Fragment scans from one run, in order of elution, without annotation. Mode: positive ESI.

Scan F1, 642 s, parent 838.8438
peak(90.9455, 4); peak(158.9413, 17); peak(160.9969, 2); peak(226.9342, 100); peak(227.9444, 4); peak(243.9235, 2); peak(292.9471, 2); peak(294.9259, 5); peak(362.9192, 32); peak(430.9070, 32); peak(566.8773, 4); peak(634.8937, 2)

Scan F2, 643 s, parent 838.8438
peak(90.9459, 2); peak(158.9426, 16); peak(226.9350, 100); peak(227.9382, 3); peak(294.9260, 11); peak(298.9631, 3); peak(362.9168, 41); peak(430.9080, 20); peak(431.9162, 3); peak(498.8947, 4); peak(566.8873, 3)

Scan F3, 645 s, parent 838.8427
peak(90.9468, 8); peak(132.9657, 2); peak(158.9404, 13); peak(171.0147, 3); peak(200.9316, 4); peak(226.9346, 100); peak(227.9394, 9); peak(228.9372, 3); peak(292.9436, 2); peak(294.9271, 6); peak(336.9179, 2); peak(352.8909, 3); peak(362.9181, 50); peak(363.9221, 3); peak(430.9084, 34); peak(431.9040, 4); peak(498.9018, 9); peak(566.8794, 4)

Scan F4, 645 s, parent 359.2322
peak(90.9480, 46); peak(158.9421, 31); peak(160.9345, 4); peak(226.9363, 12); peak(244.9576, 4); peak(357.1913, 4); peak(359.2317, 100)

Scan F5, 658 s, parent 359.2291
peak(90.9474, 48); peak(156.9631, 8); peak(158.9422, 41); peak(175.0161, 5); peak(226.9352, 23); peak(299.1116, 6); peak(357.1899, 12); peak(359.2309, 100)

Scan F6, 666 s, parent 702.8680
peak(90.9480, 5); peak(158.9417, 22); peak(226.9353, 100); peak(227.9390, 4); peak(294.9259, 2); peak(362.9205, 13); peak(430.9052, 3)

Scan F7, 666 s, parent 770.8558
peak(90.9459, 8); peak(158.9433, 21); peak(160.9957, 3); peak(226.9346, 100); peak(227.9351, 3); peak(292.9504, 3); peak(294.9290, 12); peak(362.9174, 25); peak(363.9247, 2); peak(430.9075, 17); peak(437.1844, 3); peak(566.8871, 2); peak(633.1617, 3); peak(701.0541, 3)

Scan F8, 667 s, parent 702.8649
peak(90.9473, 7); peak(158.9431, 27); peak(200.9331, 3); peak(226.9348, 100); peak(227.9374, 3); peak(228.9392, 2); peak(294.9275, 5); peak(362.9192, 13); peak(430.9087, 4)

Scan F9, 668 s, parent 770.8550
peak(90.9475, 5); peak(158.9407, 18); peak(200.9336, 5); peak(226.9348, 100); peak(227.9422, 3); peak(228.9409, 3); peak(294.9283, 6); peak(362.9160, 24); peak(363.9174, 2); peak(364.9537, 2); peak(430.9060, 12); peak(498.8924, 2)

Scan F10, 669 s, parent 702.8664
peak(90.9477, 7); peak(158.9416, 22); peak(226.9349, 100); peak(227.9395, 3); peak(294.9264, 6); peak(362.9178, 13); peak(430.9146, 2)

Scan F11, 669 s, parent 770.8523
peak(90.9489, 3); peak(158.9424, 18); peak(226.9341, 100); peak(227.9386, 4); peak(292.9466, 2); peak(294.9272, 6); peak(362.9168, 19); peak(430.9076, 10)

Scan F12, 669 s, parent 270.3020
peak(132.9632, 8); peak(134.9778, 5); peak(155.9898, 4); peak(172.0759, 3); peak(184.1864, 6); peak(186.2020, 55); peak(189.1043, 3); peak(204.0417, 5); peak(226.2375, 18); peak(268.2466, 6); peak(270.3019, 100)

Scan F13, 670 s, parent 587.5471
peak(80.9177, 2); peak(90.9458, 7); peak(158.9418, 7); peak(162.9755, 2); peak(184.8693, 2); peak(200.9335, 2); peak(216.9063, 4); peak(300.2993, 1); peak(315.1816, 2); peak(320.9798, 2); peak(383.0018, 2); peak(519.2560, 2); peak(587.5487, 100)

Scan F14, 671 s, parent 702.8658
peak(90.9469, 12); peak(158.9417, 28); peak(162.9756, 2); peak(200.9349, 2); peak(226.9349, 100); peak(227.9380, 4); peak(294.9300, 4); peak(362.9163, 16); peak(430.9087, 8); peak(495.2637, 2); peak(551.3365, 2)

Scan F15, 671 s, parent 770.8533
peak(90.9464, 7); peak(158.9426, 13); peak(159.9495, 2); peak(226.9347, 100); peak(227.9385, 6); peak(228.9382, 3); peak(294.9266, 8); peak(299.1118, 3); peak(362.9170, 20); peak(430.9088, 17)

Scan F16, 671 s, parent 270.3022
peak(97.0700, 3); peak(132.9631, 3); peak(186.2015, 25); peak(187.2048, 6); peak(204.0417, 6); peak(226.2364, 15); peak(227.2407, 4); peak(268.2480, 4); peak(270.3017, 100)

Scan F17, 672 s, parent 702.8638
peak(90.9489, 5); peak(158.9410, 24); peak(226.9349, 100); peak(227.9395, 3); peak(228.9495, 3); peak(230.9677, 3); peak(294.9258, 8); peak(296.9823, 2); peak(362.9158, 18); peak(430.9112, 6)

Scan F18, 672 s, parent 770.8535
peak(90.9488, 8); peak(156.9645, 3); peak(158.9421, 19); peak(200.9349, 3); peak(204.0477, 2); peak(226.9351, 100); peak(227.9395, 5); peak(228.9356, 2); peak(294.9260, 7); peak(296.9814, 3); peak(362.9162, 19); peak(430.9089, 10); peak(431.9060, 2); peak(498.8910, 2)

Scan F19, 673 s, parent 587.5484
peak(64.9427, 1); peak(90.9478, 2); peak(158.9424, 4); peak(177.0281, 1); peak(184.9593, 1); peak(200.9373, 1); peak(216.9043, 1); peak(218.9007, 1); peak(226.9333, 5); peak(243.9315, 1); peak(245.0959, 1); peak(252.9518, 1); peak(313.0145, 1); peak(316.9721, 2); peak(318.9871, 1); peak(323.1448, 1); peak(382.1842, 1); peak(382.9948, 1); peak(519.2590, 1); peak(520.2581, 1); peak(584.4064, 1); peak(585.5230, 1); peak(587.5477, 100)

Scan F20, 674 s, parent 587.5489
peak(80.9199, 1); peak(90.9502, 1); peak(158.9413, 4); peak(184.9592, 1); peak(200.9378, 1); peak(216.9060, 1); peak(217.0295, 1); peak(217.0626, 1); peak(226.9356, 2); peak(245.0597, 1); peak(245.0964, 1); peak(286.9721, 1); peak(298.9557, 1); peak(312.9794, 1); peak(314.0079, 1); peak(315.1765, 2); peak(319.0408, 1); peak(519.2699, 1); peak(571.4703, 1); peak(584.2720, 1); peak(587.5471, 100)

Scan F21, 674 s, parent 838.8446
peak(90.9456, 5); peak(158.9418, 15); peak(200.9325, 2); peak(226.9355, 100); peak(227.9409, 2); peak(294.9259, 13); peak(362.9169, 24); peak(363.9173, 6); peak(365.0098, 2); peak(430.9079, 39); peak(431.9065, 2); peak(437.1938, 2); peak(498.8930, 4); peak(566.8840, 2); peak(705.0057, 2)

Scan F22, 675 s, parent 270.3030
peak(83.0572, 4); peak(100.0829, 4); peak(132.9622, 9); peak(133.9590, 3); peak(186.2025, 23); peak(226.2372, 27); peak(256.2458, 3); peak(270.3018, 100)

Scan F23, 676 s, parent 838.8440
peak(64.9477, 2); peak(158.9422, 14); peak(161.0007, 2); peak(178.1053, 3); peak(184.9574, 2); peak(226.9350, 100); peak(231.0824, 2); peak(292.9546, 2); peak(294.9241, 14); peak(298.9599, 2); peak(362.9182, 45); peak(363.9266, 4); peak(364.9879, 2); peak(430.9054, 27); peak(431.9115, 2); peak(432.9850, 2); peak(496.9275, 2); peak(498.8942, 7); peak(566.8810, 2); peak(587.5441, 2); peak(633.0391, 2); peak(635.0377, 2); peak(837.2972, 2)

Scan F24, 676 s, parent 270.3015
peak(102.1002, 3); peak(184.1859, 4); peak(186.2023, 51); peak(187.2071, 5); peak(203.0470, 4); peak(204.0486, 3); peak(226.2370, 34); peak(227.2409, 10); peak(254.2331, 4); peak(268.2447, 3); peak(270.3012, 100)

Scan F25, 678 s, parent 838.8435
peak(64.9465, 2); peak(90.9488, 3); peak(158.9438, 20); peak(226.9357, 100); peak(227.9399, 7); peak(228.9386, 3); peak(292.9434, 3); peak(294.9250, 15); peak(298.9680, 3); peak(362.9171, 41); peak(365.0080, 2); peak(430.9074, 41); peak(431.9110, 3); peak(432.9000, 2); peak(498.8912, 6); peak(566.8835, 5); peak(634.8738, 2); peak(836.6910, 2)

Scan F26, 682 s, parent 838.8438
peak(90.9448, 2); peak(158.9426, 9); peak(226.9352, 100); peak(227.9401, 6); peak(228.9380, 3); peak(292.9465, 2); peak(294.9280, 17); peak(311.0359, 2); peak(362.9170, 36); peak(430.9089, 33); peak(475.0029, 2); peak(498.8992, 5); peak(566.8873, 4); peak(587.5475, 5)

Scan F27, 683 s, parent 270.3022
peak(132.9614, 7); peak(186.2019, 26); peak(204.0418, 7); peak(226.2367, 17); peak(254.2295, 3); peak(270.3018, 100)

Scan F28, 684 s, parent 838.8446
peak(90.9511, 2); peak(158.9425, 10); peak(226.9342, 100); peak(227.9395, 2); peak(292.9561, 2); peak(294.9243, 9); peak(298.9506, 2); peak(362.9169, 38); peak(363.9245, 2); peak(430.9071, 29); peak(431.9131, 3); peak(434.9583, 2); peak(498.8947, 8); peak(566.8873, 2)

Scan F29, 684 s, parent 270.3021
peak(134.9839, 3); peak(159.0587, 3); peak(186.2031, 26); peak(187.2057, 6); peak(212.0910, 3); peak(226.2366, 16); peak(230.1203, 3); peak(270.3021, 100)

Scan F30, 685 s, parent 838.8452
peak(90.9461, 4); peak(146.9825, 3); peak(158.9420, 5); peak(200.9332, 4); peak(226.9350, 100); peak(227.9382, 5); peak(228.9341, 2); peak(294.9271, 7); peak(362.9179, 43); peak(363.9163, 4); peak(365.0093, 2); peak(430.9076, 38); peak(434.9689, 2); peak(498.8979, 6); peak(566.8872, 4); peak(568.9764, 2)

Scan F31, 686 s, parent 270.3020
peak(83.0570, 4); peak(85.0694, 3); peak(100.0852, 5); peak(132.9617, 3); peak(186.2019, 22); peak(226.2363, 30); peak(227.2379, 3); peak(230.1232, 4); peak(268.2474, 3); peak(270.3026, 100)

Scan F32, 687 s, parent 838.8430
peak(90.9482, 6); peak(158.9434, 10); peak(226.9357, 100); peak(227.9366, 3); peak(292.9482, 3); peak(294.9261, 17); peak(362.9171, 36); peak(384.9166, 2); peak(430.9095, 32); peak(431.9032, 3); peak(432.9926, 2); peak(437.1774, 2); peak(498.9020, 7); peak(565.0176, 2); peak(566.8805, 3); peak(634.8943, 2)

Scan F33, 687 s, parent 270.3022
peak(186.2032, 39); peak(203.0443, 5); peak(226.2336, 17); peak(268.2495, 5); peak(270.3025, 100)

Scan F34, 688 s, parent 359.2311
peak(90.9483, 68); peak(156.9682, 9); peak(158.9411, 30); peak(226.9352, 16); peak(313.1720, 4); peak(357.1970, 14); peak(359.2299, 100)

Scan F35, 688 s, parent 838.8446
peak(158.9414, 10); peak(162.9758, 3); peak(226.9346, 100); peak(227.9373, 6); peak(294.9254, 10); peak(296.9861, 2); peak(298.9649, 2); peak(298.9970, 3); peak(326.9946, 3); peak(336.9255, 3); peak(341.0165, 2); peak(362.9170, 42); peak(364.9167, 2); peak(364.9730, 3); peak(365.0396, 2); peak(430.9088, 37); peak(431.9062, 2); peak(432.9094, 2); peak(497.0173, 3); peak(498.8979, 4); peak(499.9016, 4); peak(566.8873, 2); peak(631.0657, 2); peak(771.0402, 3); peak(832.6337, 2)

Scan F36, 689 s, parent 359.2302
peak(90.9474, 80); peak(156.9659, 10); peak(158.9431, 51); peak(222.9648, 5); peak(226.9328, 11); peak(227.0096, 7); peak(273.2154, 8); peak(357.1953, 6); peak(359.2305, 100)

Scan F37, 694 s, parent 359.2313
peak(90.9478, 49); peak(132.9589, 5); peak(158.9401, 43); peak(187.0137, 5); peak(226.9402, 11); peak(357.2009, 11); peak(359.2299, 100)

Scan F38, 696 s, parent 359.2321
peak(90.9476, 68); peak(158.9417, 35); peak(226.9356, 14); peak(357.1918, 7); peak(359.2319, 100)

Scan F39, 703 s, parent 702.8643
peak(90.9478, 7); peak(158.9421, 23); peak(226.9345, 100); peak(227.9378, 5); peak(228.9406, 2); peak(294.9281, 6); peak(362.9168, 12); peak(430.9089, 3)

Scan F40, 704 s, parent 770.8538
peak(90.9445, 4); peak(158.9425, 19); peak(200.9310, 2); peak(226.9344, 100); peak(227.9380, 6); peak(228.9394, 2); peak(294.9258, 5); peak(296.9835, 3); peak(301.1986, 3); peak(336.9085, 2); peak(362.9162, 39); peak(366.9648, 2); peak(430.9098, 14); peak(767.5104, 2)

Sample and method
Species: Cyanobacteria
Acquired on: maXis
Sample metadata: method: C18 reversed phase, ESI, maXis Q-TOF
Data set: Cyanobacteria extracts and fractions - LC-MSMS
